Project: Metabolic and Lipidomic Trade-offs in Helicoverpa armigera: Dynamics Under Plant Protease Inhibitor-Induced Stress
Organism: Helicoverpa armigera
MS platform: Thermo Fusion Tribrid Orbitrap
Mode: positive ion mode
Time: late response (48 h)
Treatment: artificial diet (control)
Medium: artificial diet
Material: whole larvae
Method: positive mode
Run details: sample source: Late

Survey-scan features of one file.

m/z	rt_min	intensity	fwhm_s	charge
776.558	12.24	2.2e5	14	-
762.622	12.24	1.8e5	14	-
870.661	12.27	7.5e5	14	1
834.598	12.27	5.1e5	26	-
718.575	12.27	4.2e5	10	1
764.556	12.27	2.8e5	12	-
866.541	12.27	1.9e5	12	-
804.623	12.27	1.9e5	14	-
585.485	12.27	1.8e5	16	-
946.770	12.27	1.6e5	19	-
755.605	12.30	5.3e5	17	1
850.554	12.30	3.8e5	17	1
438.467	12.30	3.4e5	12	-
781.086	12.30	3.3e5	10	-
838.631	12.30	2.9e5	19	1
1188.872	12.30	2.6e5	9	-
723.733	12.30	1.7e5	18	-
830.637	12.33	6.2e5	31	-
626.535	12.33	4.2e5	14	1
749.589	12.33	3.6e5	17	-
778.642	12.33	2.9e5	16	-
629.512	12.33	2.3e5	11	1
781.556	12.33	2.1e5	11	-
798.540	12.33	1.7e5	9	-
297.242	12.33	1.3e5	18	-
797.613	12.36	8.2e5	16	1
779.603	12.36	7.8e5	11	1
767.603	12.36	7.0e5	12	1
565.519	12.36	5.9e5	16	1
809.613	12.36	4.0e5	11	1
766.573	12.36	2.1e5	11	-
657.506	12.39	7.8e5	9	1
632.559	12.39	6.5e5	7	1
1184.001	12.39	5.9e5	5	1
654.602	12.39	3.5e5	14	-
554.514	12.39	2.3e5	14	-
774.540	12.39	2.1e5	21	-
539.503	12.39	2.0e5	11	-
804.551	12.39	1.8e5	5	-
283.263	12.39	1.6e5	12	-
526.431	12.39	1.6e5	90	-
594.536	12.39	1.5e5	16	-
587.501	12.39	1.4e5	14	-
922.770	12.39	1.3e5	16	-
693.564	12.42	6.9e5	16	1
659.483	12.42	4.3e5	9	1
1155.047	12.42	3.5e5	7	1
566.513	12.42	2.7e5	14	1
339.345	12.42	2.5e5	21	-
1184.061	12.42	2.5e5	7	-
650.571	12.42	2.1e5	12	-
583.549	12.42	1.9e5	14	-
261.221	12.42	1.3e5	20	-
562.555	12.45	4.4e5	12	1
569.514	12.45	3.9e5	12	1
679.431	12.45	2.7e5	11	1
653.571	12.45	1.8e5	11	-
512.503	12.45	1.3e5	26	-
511.327	12.45	9.3e4	11	-
633.486	12.48	8.8e5	15	1
1182.066	12.48	7.9e5	7	-
480.514	12.48	7.2e5	11	1
685.499	12.48	6.6e5	15	1
856.682	12.48	5.3e5	11	-
857.684	12.48	4.8e5	9	1
684.203	12.48	3.9e5	11	1
445.367	12.48	2.6e5	27	-
570.457	12.48	1.3e5	23	-
839.655	12.48	1.2e5	7	-
438.379	12.48	9.9e4	20	-
311.185	12.48	9.6e4	22	-
808.666	12.48	8.2e4	9	-
596.569	12.51	5.3e5	9	1
796.620	12.51	4.8e5	22	1
877.806	12.51	1.8e5	14	-
826.634	12.51	1.7e5	27	-
799.630	12.54	3.3e5	20	-
578.550	12.54	2.7e5	11	-
874.787	12.54	1.8e5	23	-
525.487	12.54	1.1e5	16	-
756.649	12.57	7.2e5	11	1
638.604	12.57	4.5e5	16	1
552.534	12.57	1.6e5	9	-
284.331	12.57	9.3e4	16	-
659.501	12.60	7.6e5	16	1
582.582	12.60	6.9e5	13	1
711.514	12.60	5.6e5	15	-
341.305	12.60	4.7e5	13	-
524.540	12.60	3.9e5	9	-
926.743	12.60	2.6e5	23	1
669.543	12.60	1.4e5	13	-
391.284	12.60	1.1e5	30	-
822.597	12.63	4.5e5	16	1
788.545	12.63	2.8e5	8	-
761.613	12.63	2.5e5	16	-
636.593	12.63	1.3e5	11	-
790.647	12.66	7.6e5	16	1
624.593	12.66	7.1e5	13	1
634.574	12.66	3.2e5	13	-
630.557	12.66	2.2e5	27	-
